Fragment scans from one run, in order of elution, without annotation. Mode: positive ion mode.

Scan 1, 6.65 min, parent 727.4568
101.112 2
148.081 2
184.075 7
291.227 2
292.255 2
313.274 2
339.287 3
392.288 2
478.320 2
504.342 2
507.365 2
579.104 2
622.029 2
727.457 100

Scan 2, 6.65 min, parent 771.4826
134.091 3
146.978 3
147.081 3
171.122 3
184.071 17
339.289 3
341.301 3
420.181 3
621.820 3
622.018 4
627.532 4
629.548 3
630.559 3
771.485 100

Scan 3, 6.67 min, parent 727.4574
74.072 2
139.168 3
184.072 6
185.078 3
273.150 3
325.264 3
339.288 6
367.318 3
383.243 2
390.303 3
392.289 3
426.328 3
504.349 2
727.458 100

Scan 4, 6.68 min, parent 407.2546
94.987 10
105.066 11
112.999 80
123.111 12
167.138 10
169.025 100
170.028 15
184.073 46
207.141 10
258.120 10
264.269 16
265.276 11
306.082 10
341.238 17

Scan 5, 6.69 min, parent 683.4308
149.137 1
184.071 3
200.101 1
245.127 1
291.230 2
365.157 1
369.160 1
422.311 2
439.238 1
545.691 1
597.327 1
598.331 2
660.195 1
683.430 100

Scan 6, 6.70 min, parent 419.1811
134.961 10
142.058 22
149.021 27
151.003 11
163.924 11
169.079 12
174.987 16
186.018 10
209.134 12
238.073 12
335.182 12
339.222 19
416.243 12
419.181 100

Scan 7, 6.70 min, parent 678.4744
133.085 51
165.089 25
177.113 41
178.115 22
184.071 100
247.205 69
248.209 17
291.229 66
309.186 18
335.257 19
379.279 14
535.305 18
661.460 29
678.474 27

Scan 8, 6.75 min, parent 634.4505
121.063 35
133.086 44
147.080 16
177.111 43
184.072 59
191.104 17
247.204 100
248.206 29
273.218 24
291.232 84
292.234 17
335.124 16
335.256 49
617.426 26

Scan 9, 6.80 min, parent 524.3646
104.105 19
124.998 5
166.059 3
184.071 100
185.074 6
258.107 3
341.300 6
506.353 4
524.363 15

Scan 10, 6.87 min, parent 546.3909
121.063 49
133.084 45
147.077 23
163.111 25
165.088 49
177.108 37
184.068 20
209.115 30
247.201 100
248.203 19
291.228 79
403.224 39
487.271 20
529.367 18

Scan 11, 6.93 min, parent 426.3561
121.102 11
131.054 8
144.102 16
147.115 8
162.947 13
163.017 8
163.151 11
169.025 9
182.996 8
184.074 8
215.121 7
325.227 10
367.289 16
426.359 100

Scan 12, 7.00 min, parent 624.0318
393.970 3
413.975 2
415.970 2
455.985 3
475.991 3
477.988 5
540.004 13
558.013 5
622.029 100
624.031 3

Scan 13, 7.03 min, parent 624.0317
393.970 2
413.976 2
415.971 2
455.986 3
475.992 3
477.988 6
540.004 13
558.015 4
622.028 100
624.032 2

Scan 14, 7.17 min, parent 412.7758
110.976 18
124.997 31
162.944 15
163.014 44
169.024 32
170.031 19
184.073 30
264.263 16
299.141 25
319.193 100
337.203 90
339.217 40
340.222 17
359.242 22

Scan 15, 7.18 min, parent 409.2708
107.049 14
112.999 96
124.999 12
163.015 22
166.060 28
169.025 100
184.073 81
185.075 13
264.269 38
265.266 22
319.191 20
321.210 15
337.205 23
339.222 13

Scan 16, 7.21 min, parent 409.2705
95.100 13
98.982 17
113.000 78
121.099 16
124.999 19
163.015 14
169.024 100
170.030 18
180.957 12
184.073 76
264.269 43
265.271 26
319.192 16
337.206 32

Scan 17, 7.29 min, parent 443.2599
159.044 14
163.017 20
175.016 79
176.989 14
184.073 16
185.011 17
187.009 22
231.080 20
231.220 14
245.071 14
275.070 22
331.135 100
332.143 15
387.193 49

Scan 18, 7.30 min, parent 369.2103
91.053 6
103.055 4
104.064 4
105.072 3
107.087 15
117.072 4
119.087 100
120.090 12
131.085 3
133.066 10
135.082 11
157.103 3
159.118 9
188.111 3

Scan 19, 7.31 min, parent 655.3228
175.021 29
181.028 38
227.048 40
313.123 67
314.126 37
369.187 85
467.380 38
487.131 37
543.198 94
544.195 49
599.263 100
600.258 28
653.429 57
655.325 62

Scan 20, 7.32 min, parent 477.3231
84.870 10
113.001 14
137.974 9
175.073 9
184.076 14
199.930 8
238.089 9
257.026 9
339.292 19
364.953 10
390.741 9
401.920 9
475.345 13
477.326 100

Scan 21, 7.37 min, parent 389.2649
112.989 12
149.025 14
165.080 11
184.075 10
189.168 12
243.936 11
247.754 14
288.981 10
328.243 13
329.194 11
363.214 11
373.046 11
387.258 12
389.261 100

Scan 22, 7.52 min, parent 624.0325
331.953 2
393.969 3
413.974 2
455.987 2
475.991 3
477.987 5
540.005 14
558.015 5
622.028 100
624.033 3

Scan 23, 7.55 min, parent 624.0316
331.954 2
393.970 3
413.977 3
415.969 2
455.987 3
475.991 3
477.988 5
540.005 12
541.005 2
558.013 4
622.029 100
624.033 2

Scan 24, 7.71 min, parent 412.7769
125.002 31
162.943 16
163.015 45
168.044 18
180.957 16
184.071 27
319.191 100
320.194 22
321.209 41
323.225 21
337.203 91
339.218 31
340.215 19
341.236 18

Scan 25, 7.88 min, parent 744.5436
95.083 12
109.098 13
159.074 10
184.072 100
185.074 11
217.151 15
249.252 9
265.250 15
306.283 12
339.276 10
603.527 74
604.535 42
605.545 39
606.546 11

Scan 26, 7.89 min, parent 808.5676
124.996 4
146.979 77
184.070 100
185.072 5
204.083 4
502.319 4
603.521 23
604.529 7
625.505 40
626.508 16
627.512 5
749.497 28
750.500 14
808.566 48

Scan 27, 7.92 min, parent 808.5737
124.997 3
146.980 69
184.071 100
185.074 4
465.232 3
603.525 13
604.528 6
625.509 42
626.510 17
627.520 4
749.498 32
750.503 12
751.503 6
808.573 33

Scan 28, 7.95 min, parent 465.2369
149.131 9
177.017 12
184.072 16
185.035 9
237.114 10
293.178 10
334.158 9
400.195 9
409.173 25
410.173 12
427.182 9
463.301 11
463.335 12
465.238 100

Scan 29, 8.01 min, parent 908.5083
104.106 20
168.064 20
184.070 29
283.016 47
305.977 100
306.980 43
337.275 18
362.045 15
443.250 15
603.536 19
604.539 18
632.616 20
906.540 17
908.503 37

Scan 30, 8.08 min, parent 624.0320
393.970 3
413.974 2
415.971 2
475.991 3
477.988 5
540.005 12
558.016 4
622.028 100
624.032 2

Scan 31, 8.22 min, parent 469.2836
121.102 10
147.077 10
163.109 22
183.113 9
184.077 11
199.021 11
253.143 13
274.825 10
286.914 12
326.707 11
337.144 9
343.217 31
344.226 13
469.285 100

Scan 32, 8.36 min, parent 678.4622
124.997 8
166.061 3
184.071 100
185.071 10
186.076 3
305.241 3
351.246 22
352.256 4
493.187 3
495.391 5
506.360 3
526.276 3
676.376 3
678.463 10

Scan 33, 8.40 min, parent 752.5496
121.101 20
184.071 77
185.076 22
307.291 18
337.273 18
361.269 100
362.272 34
392.288 61
466.320 14
503.343 14
506.351 17
551.493 18
577.532 14
612.532 17

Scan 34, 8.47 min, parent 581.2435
155.008 17
169.080 15
173.018 18
179.108 14
239.044 15
337.025 19
393.086 21
397.368 67
398.377 17
413.054 13
469.119 23
525.179 100
526.186 19
581.243 25

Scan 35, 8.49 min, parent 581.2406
113.131 16
133.069 17
155.011 31
170.993 17
173.015 19
184.075 25
324.330 20
337.020 24
397.365 100
410.365 28
410.407 17
469.116 24
525.173 38
579.369 17

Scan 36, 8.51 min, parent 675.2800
151.114 3
184.073 43
289.093 3
338.317 3
352.166 3
363.260 3
371.210 3
409.176 9
471.131 7
472.243 3
585.672 3
655.296 4
673.337 3
675.278 100

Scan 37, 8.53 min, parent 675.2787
97.070 3
125.002 5
184.072 30
267.162 3
407.161 5
409.172 6
463.249 3
471.127 6
502.336 5
528.599 4
613.939 4
655.293 4
662.649 3
675.278 100

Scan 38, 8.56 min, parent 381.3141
184.072 33
194.106 27
195.114 21
196.120 22
197.130 46
209.130 100
213.125 17
215.143 15
223.149 15
227.140 36
228.159 20
236.233 18
251.181 36
363.301 33

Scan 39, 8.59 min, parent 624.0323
331.953 2
393.970 4
413.976 3
415.973 2
455.985 4
475.992 4
477.987 5
540.005 14
558.014 4
622.029 100
624.033 3

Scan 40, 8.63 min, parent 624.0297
331.952 2
393.968 4
413.975 2
455.985 2
475.990 2
477.987 6
540.003 11
558.014 4
622.027 100
624.031 2

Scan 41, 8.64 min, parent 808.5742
146.980 100
147.983 2
184.071 50
465.234 5
603.527 26
604.531 11
605.538 3
625.509 48
626.511 23
627.517 8
749.500 42
750.504 25
751.508 7
808.573 72

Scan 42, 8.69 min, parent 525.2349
146.976 6
173.022 5
184.072 7
186.078 5
207.133 5
215.174 5
233.088 6
313.957 5
339.291 5
341.298 6
361.153 5
391.164 11
449.201 5
525.238 100

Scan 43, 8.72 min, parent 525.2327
124.999 2
163.010 4
173.082 3
207.006 2
322.200 2
339.210 3
339.287 3
341.305 2
352.265 3
361.146 3
391.164 5
506.357 3
522.613 2
525.231 100

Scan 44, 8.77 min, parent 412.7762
124.997 21
163.016 29
166.062 15
184.071 23
198.966 15
319.193 100
320.195 13
321.209 29
323.228 17
337.204 85
338.206 37
339.254 12
341.233 15
342.237 12

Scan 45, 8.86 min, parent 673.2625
107.082 11
108.088 11
145.100 16
163.105 12
184.073 35
197.090 11
211.137 10
332.217 10
335.288 11
359.248 10
391.235 12
489.306 10
506.356 13
673.266 100

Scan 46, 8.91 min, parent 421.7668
124.999 50
163.015 66
166.063 29
167.013 29
170.997 63
174.988 33
184.073 100
184.984 50
189.010 30
199.026 34
225.022 30
225.046 49
241.057 37
334.166 64

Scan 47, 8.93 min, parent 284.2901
98.970 7
102.089 10
105.073 7
116.107 12
120.088 7
168.045 7
173.126 7
186.139 9
192.871 7
215.888 11
222.858 7
230.863 12
230.927 8
284.290 100

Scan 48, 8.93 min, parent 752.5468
117.065 14
131.083 16
184.071 100
185.076 13
203.176 20
295.312 15
307.294 19
308.298 17
361.269 55
362.273 35
389.297 15
392.286 38
502.324 27
506.343 23

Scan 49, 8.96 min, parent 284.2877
89.962 12
107.083 12
115.049 11
117.957 13
119.082 19
121.099 12
144.132 14
147.074 11
150.132 12
159.138 12
215.884 11
245.044 12
282.268 12
284.289 100

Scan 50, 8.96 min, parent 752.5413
164.005 15
184.068 100
185.071 16
269.219 22
294.309 19
361.266 79
389.300 19
392.285 25
447.271 15
577.504 18
578.501 15
613.544 29
749.507 13
750.513 12

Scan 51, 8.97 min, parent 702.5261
139.109 18
184.070 100
201.791 12
239.234 15
308.289 11
311.246 10
313.264 54
314.273 16
339.279 58
340.292 12
390.261 13
409.162 10
563.520 16
564.526 12

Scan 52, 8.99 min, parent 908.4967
168.063 8
184.069 35
204.088 19
215.145 8
246.913 12
251.028 10
283.014 25
303.989 12
305.977 100
306.979 13
337.269 10
338.275 12
629.532 9
908.492 37

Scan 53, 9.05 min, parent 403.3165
104.051 9
112.930 10
118.969 9
126.964 10
138.096 11
159.119 14
166.007 9
184.069 12
186.162 9
264.271 10
323.167 9
383.329 13
397.959 11
403.318 100

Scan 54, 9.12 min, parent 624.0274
393.967 4
413.973 2
415.968 2
455.983 3
475.989 4
477.984 5
540.000 14
541.003 2
558.010 5
622.024 100

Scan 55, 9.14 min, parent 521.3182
104.106 8
131.088 5
133.061 4
178.126 4
184.071 10
345.215 4
365.166 4
401.155 5
403.707 5
437.242 4
441.358 6
459.242 4
519.404 5
521.318 100

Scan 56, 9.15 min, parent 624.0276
393.967 4
413.973 2
455.984 3
475.988 3
477.986 5
540.001 13
558.012 4
622.024 100
624.028 3

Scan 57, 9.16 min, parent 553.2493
139.008 12
159.120 10
173.019 17
184.070 21
207.068 10
225.041 10
316.687 10
337.207 12
339.159 11
372.330 10
419.179 12
463.396 11
506.352 22
553.251 100

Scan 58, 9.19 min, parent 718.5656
72.918 4
95.085 3
124.998 3
155.008 4
163.011 4
175.115 6
177.157 3
184.071 100
185.078 12
407.363 4
436.200 3
572.282 3
577.521 6
718.567 7

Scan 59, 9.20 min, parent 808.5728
146.980 78
184.071 100
267.265 4
465.229 4
506.356 3
603.527 24
604.529 12
625.508 57
626.512 25
627.515 4
749.499 33
750.502 19
751.508 5
808.574 56

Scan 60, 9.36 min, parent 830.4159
146.982 10
153.064 6
183.144 7
184.074 100
185.072 8
267.263 8
377.112 8
591.256 7
647.594 10
649.505 12
651.531 7
773.518 14
787.543 7
830.416 47

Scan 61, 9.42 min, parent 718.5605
184.070 100
185.072 8
186.078 7
210.018 3
313.256 3
577.508 12
578.510 4
580.236 3
644.265 4
645.263 4
657.258 7
675.273 11
676.272 10
718.567 4

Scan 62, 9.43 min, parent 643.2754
115.964 3
173.131 4
184.067 6
195.042 4
195.916 4
236.944 6
269.151 4
337.097 4
354.177 4
354.329 6
393.181 4
395.230 4
397.227 5
643.275 100

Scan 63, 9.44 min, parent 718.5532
159.114 5
184.068 100
185.076 5
334.165 3
421.771 3
426.302 3
439.091 4
570.432 4
577.494 10
578.502 6
657.252 13
658.263 4
675.260 11
718.553 5

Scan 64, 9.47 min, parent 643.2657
95.081 6
134.142 7
163.941 7
184.067 7
195.912 10
213.918 6
242.047 7
323.806 7
335.004 6
369.330 6
432.119 7
436.792 6
534.818 9
643.266 100

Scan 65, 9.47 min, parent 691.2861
121.025 4
124.994 4
151.144 4
183.113 4
184.067 21
184.113 4
193.113 9
315.225 4
360.309 4
369.212 4
504.309 4
671.347 4
683.333 4
691.284 100

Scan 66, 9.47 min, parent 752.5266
129.064 16
131.084 16
146.976 17
184.065 100
185.070 37
186.071 16
203.172 33
307.292 19
361.260 64
362.264 40
392.275 18
577.496 44
613.534 21
614.534 18

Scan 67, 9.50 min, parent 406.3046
95.063 6
104.099 5
109.062 5
124.991 22
125.999 6
129.066 6
174.977 8
184.062 100
185.063 15
186.063 7
188.998 8
264.253 85
265.256 22
360.301 15

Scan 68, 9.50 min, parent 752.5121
105.062 13
184.062 100
185.066 23
264.257 11
269.213 13
294.300 15
313.249 12
330.257 17
361.252 65
362.255 12
577.485 20
612.507 13
613.519 13
643.251 15

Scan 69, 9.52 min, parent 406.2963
98.974 5
121.093 10
124.989 17
138.996 5
151.055 5
159.019 5
163.006 5
166.046 7
184.058 100
185.060 13
198.996 5
264.247 59
265.252 19
360.293 9

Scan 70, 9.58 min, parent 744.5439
146.977 8
184.070 100
189.089 5
265.253 10
281.172 6
306.279 7
340.282 8
375.185 5
480.294 5
603.526 40
604.532 9
604.614 8
605.538 30
606.550 13

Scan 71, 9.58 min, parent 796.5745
105.069 3
123.114 4
146.979 14
184.071 100
185.076 6
502.319 3
603.529 2
625.509 6
626.517 4
655.558 11
656.558 5
749.501 4
750.495 3
786.592 5

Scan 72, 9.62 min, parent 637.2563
147.106 13
184.056 6
239.024 7
295.083 7
336.998 52
338.000 5
393.055 43
449.118 6
469.079 11
525.137 43
526.145 13
581.200 100
582.201 33
637.257 40

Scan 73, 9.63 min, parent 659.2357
138.042 3
184.054 3
204.068 3
216.928 3
251.026 2
264.249 3
327.222 2
391.142 2
443.306 3
505.977 2
527.143 3
554.878 2
639.262 3
659.235 100

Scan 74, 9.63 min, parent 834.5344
124.993 5
146.970 21
184.059 100
185.063 10
478.288 7
578.469 5
649.467 7
652.540 9
773.446 7
775.477 5
776.525 11
777.539 6
832.518 6
834.530 10

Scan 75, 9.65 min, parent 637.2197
147.096 9
239.014 7
295.069 3
336.978 52
337.981 7
393.033 51
394.036 7
469.053 9
525.110 42
526.111 12
581.164 100
582.166 29
583.170 7
637.219 28

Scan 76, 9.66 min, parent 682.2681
336.980 18
337.982 11
393.032 24
394.033 13
525.111 20
526.112 21
581.161 62
582.166 100
583.169 30
584.169 11
637.216 27
638.223 86
639.222 26
640.221 11

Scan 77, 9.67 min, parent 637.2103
147.094 9
239.010 6
295.064 2
336.973 43
337.975 5
393.026 47
394.029 7
469.045 8
525.100 42
526.102 12
581.154 100
582.156 32
583.158 5
637.208 34

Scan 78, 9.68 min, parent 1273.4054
525.099 3
581.153 29
582.156 9
637.207 100
638.210 31
639.211 7

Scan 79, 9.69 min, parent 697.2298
147.094 3
184.044 3
336.973 5
393.026 9
525.097 14
526.099 4
581.152 46
582.156 14
583.156 4
637.205 32
638.210 11
639.211 3
659.185 100
660.188 23

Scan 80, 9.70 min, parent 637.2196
147.096 10
239.013 6
295.067 3
336.978 49
337.980 6
393.032 51
394.034 7
469.051 10
525.107 45
526.109 10
581.162 100
582.164 30
583.166 5
637.216 27

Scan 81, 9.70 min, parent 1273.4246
525.105 4
581.161 33
582.164 11
583.166 3
637.216 100
638.218 34
639.220 7

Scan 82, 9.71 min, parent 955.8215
184.045 3
321.194 4
336.975 6
393.030 9
506.283 3
525.105 11
581.160 75
581.290 4
582.164 22
583.165 6
584.161 4
637.214 100
638.218 38
639.220 15

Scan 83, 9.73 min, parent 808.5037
124.987 3
146.967 44
184.055 100
185.057 5
465.190 2
603.476 13
604.480 4
625.455 30
626.460 11
627.462 2
749.433 18
750.439 8
751.442 2
808.504 33

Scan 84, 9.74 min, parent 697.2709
147.104 6
184.057 6
336.987 3
391.178 3
393.046 8
525.129 3
526.139 3
581.187 13
582.188 9
583.191 3
637.247 7
638.246 7
659.223 100
660.223 15

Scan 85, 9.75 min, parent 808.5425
146.974 76
184.064 100
465.215 3
469.247 3
603.504 19
604.507 8
605.514 2
625.483 37
626.487 19
627.491 6
749.471 32
750.472 14
751.476 5
808.542 48

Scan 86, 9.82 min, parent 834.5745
146.979 24
184.069 100
185.071 10
264.259 7
631.567 8
647.576 8
650.508 7
651.522 19
652.581 12
773.485 12
775.504 10
776.569 12
832.561 8
834.570 10

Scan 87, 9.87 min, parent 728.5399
109.097 10
184.068 23
219.109 9
265.244 14
294.310 11
307.294 12
310.302 11
337.267 41
339.282 100
340.287 23
365.301 12
392.279 12
506.346 12
591.559 10

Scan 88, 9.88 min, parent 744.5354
95.092 4
138.052 4
146.978 6
183.927 4
184.070 100
186.070 4
265.247 5
266.251 5
267.261 4
308.289 5
603.520 22
604.526 14
605.532 17
606.538 4

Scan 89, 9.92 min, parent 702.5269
95.084 10
107.081 12
184.070 100
195.168 12
276.986 10
307.299 10
308.282 11
313.267 19
314.270 15
339.283 44
364.255 11
563.528 23
600.780 12
659.272 26

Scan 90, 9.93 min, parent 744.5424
178.135 4
184.069 100
184.175 5
185.071 6
263.245 5
264.267 6
308.284 8
339.287 5
603.522 27
604.520 18
605.538 20
606.538 12
606.622 6
741.523 5

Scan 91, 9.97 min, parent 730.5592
109.099 10
124.115 6
155.004 7
184.069 100
294.318 10
307.289 6
308.300 10
313.269 8
337.268 23
339.280 38
340.287 19
367.310 8
390.263 13
591.549 6

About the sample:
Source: Homo sapiens
MS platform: maXis
Study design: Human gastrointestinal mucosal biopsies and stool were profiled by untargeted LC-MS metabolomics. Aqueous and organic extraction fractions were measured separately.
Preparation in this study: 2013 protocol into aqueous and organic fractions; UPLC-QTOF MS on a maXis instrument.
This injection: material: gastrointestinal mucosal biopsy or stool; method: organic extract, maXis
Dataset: Human dataset
